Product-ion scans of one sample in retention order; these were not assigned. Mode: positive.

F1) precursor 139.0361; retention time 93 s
mass = 139.039 135.964 122.023 121.028 102.968 95.048
Abund = 100 7 8 27 10 18

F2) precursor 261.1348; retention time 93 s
mass = 261.135 167.079 164.918 132.102
Abund = 100 20 13 36

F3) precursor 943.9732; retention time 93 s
mass = 921.988 901.913 863.603 765.697 748.769 704.042 680.627 466.781 311.678 238.103 228.127 184.866
Abund = 51 51 49 36 92 100 33 61 24 76 83 43

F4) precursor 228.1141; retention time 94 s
mass = 213.011 204.972 183.113 182.984 159.970 116.063 108.041 99.066 98.096 84.043
Abund = 11 15 100 14 13 16 8 5 16 12

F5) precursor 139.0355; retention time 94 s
mass = 139.039 121.028 116.966 112.977 95.075 95.048
Abund = 100 12 4 3 1 24

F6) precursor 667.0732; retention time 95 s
mass = 645.494 623.031 622.031 618.798 558.028 540.011 504.831 475.998 457.992 433.967 414.945 413.975 340.176 311.976 290.008 287.943 275.922 266.051
Abund = 5 20 100 6 9 9 6 8 6 5 5 12 6 7 7 7 5 7

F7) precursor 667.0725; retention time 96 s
mass = 626.619 623.025 622.033 621.952 558.009 541.010 539.998 529.077 514.846 477.978 455.985 455.918 391.923 372.943 371.015 352.942 247.994 167.174
Abund = 2 13 100 8 5 4 23 5 5 5 4 2 11 7 6 4 4 9

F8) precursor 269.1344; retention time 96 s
mass = 252.905 251.237 232.973 231.988 188.127 187.120 133.081
Abund = 29 20 25 32 34 100 28

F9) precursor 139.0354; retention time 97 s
mass = 139.039 122.033 121.030 120.086 116.963 97.992 95.048
Abund = 100 2 16 2 2 2 11

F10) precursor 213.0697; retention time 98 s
mass = 195.116 139.046 125.979 121.027
Abund = 15 19 14 100

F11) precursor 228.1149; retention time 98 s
mass = 194.944 186.954 181.172 167.145 118.089 116.071
Abund = 94 50 76 80 100 93

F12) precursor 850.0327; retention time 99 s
mass = 850.025 810.029 809.027 808.128 808.002 800.975 752.797 675.985 635.967 594.039 563.973 523.969 495.958 431.940 368.766 339.940 268.111 228.130
Abund = 46 17 20 27 100 13 19 25 20 24 20 34 16 19 16 17 24 29

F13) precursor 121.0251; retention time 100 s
mass = 121.029 88.914 84.956 78.984
Abund = 100 2 10 11

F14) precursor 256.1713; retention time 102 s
mass = 240.954 240.151 240.101 239.150 238.129 219.209 195.906 187.154 187.118 121.093 115.113
Abund = 5 35 11 100 13 16 12 15 21 23 13

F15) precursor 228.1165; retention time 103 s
mass = 228.120 213.963 140.961 116.072
Abund = 100 3 10 19

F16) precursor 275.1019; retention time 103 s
mass = 251.995 121.032 89.060
Abund = 100 63 54

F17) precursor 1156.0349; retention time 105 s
mass = 1153.472 1124.710 1008.754 948.978 944.966 944.276 943.984 922.006 717.788 456.120 378.722 237.147 235.051
Abund = 11 9 13 10 11 7 100 6 10 10 13 16 15

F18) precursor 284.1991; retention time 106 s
mass = 282.270 268.123 266.801 254.119 240.149 239.148 238.144 213.079 141.169 127.158
Abund = 19 14 4 10 11 100 15 7 13 17

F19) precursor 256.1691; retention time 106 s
mass = 239.243 239.147 234.953 113.095 103.072 89.065
Abund = 8 100 3 7 11 9

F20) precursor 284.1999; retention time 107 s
mass = 269.220 267.265 267.104 266.150 265.244 251.989 240.151 239.149 237.992 225.076 223.236 200.825 186.158 177.165 134.090 133.087 127.082 99.119
Abund = 4 5 6 5 4 6 15 100 3 6 8 5 8 4 7 10 6 6

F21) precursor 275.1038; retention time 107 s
mass = 270.092 259.005 213.102
Abund = 14 100 47

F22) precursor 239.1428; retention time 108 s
mass = 223.241 195.122 181.075 165.160 152.093 151.095 135.090 103.037 89.057
Abund = 50 100 78 44 70 50 89 69 96

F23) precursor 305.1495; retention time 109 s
mass = 262.843 240.983
Abund = 100 18

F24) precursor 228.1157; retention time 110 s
mass = 228.118 221.007 186.962 169.965 169.095 167.037 158.969 142.991 116.070 111.075
Abund = 100 4 11 12 9 2 9 8 9 5

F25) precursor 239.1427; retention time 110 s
mass = 222.997 205.086 181.122 177.111 156.938 151.099 139.167 133.087 95.084 89.061
Abund = 8 21 30 62 29 50 33 100 32 39

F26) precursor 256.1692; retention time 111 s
mass = 256.171 242.986 239.149 197.145 196.102 177.109 133.092 89.059
Abund = 16 3 100 9 5 11 8 16

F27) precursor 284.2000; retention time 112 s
mass = 267.107 257.240 256.126 253.132 241.150 240.150 239.148 228.969 219.162 195.114 177.112 151.087 133.084 116.068 113.962 103.036 89.059 80.949
Abund = 3 2 2 2 2 8 100 2 2 3 4 2 9 3 2 2 8 3

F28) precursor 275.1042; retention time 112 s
mass = 275.108 273.089 259.109 232.913 217.103 140.999 133.083 95.090
Abund = 100 4 9 5 12 6 8 13

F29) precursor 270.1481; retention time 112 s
mass = 268.110 267.823 254.130 253.158 253.128 239.150 235.120 219.123 207.119 191.085 151.089 147.061 97.100
Abund = 9 7 13 15 100 17 28 14 45 8 8 12 17

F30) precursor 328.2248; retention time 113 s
mass = 311.266 310.174 297.239 285.265 284.169 283.175 282.165 261.135 239.147 228.132 226.874 201.185 177.106 114.092 89.051
Abund = 8 9 6 4 3 100 4 7 9 2 5 5 6 11 3

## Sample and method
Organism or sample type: Homo sapiens
Acquired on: maXis
Study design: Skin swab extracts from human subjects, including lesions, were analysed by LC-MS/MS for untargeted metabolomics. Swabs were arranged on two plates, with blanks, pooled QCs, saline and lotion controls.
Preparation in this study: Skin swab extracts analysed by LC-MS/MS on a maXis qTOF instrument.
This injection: material: skin swab extract
Dataset: skin swabs
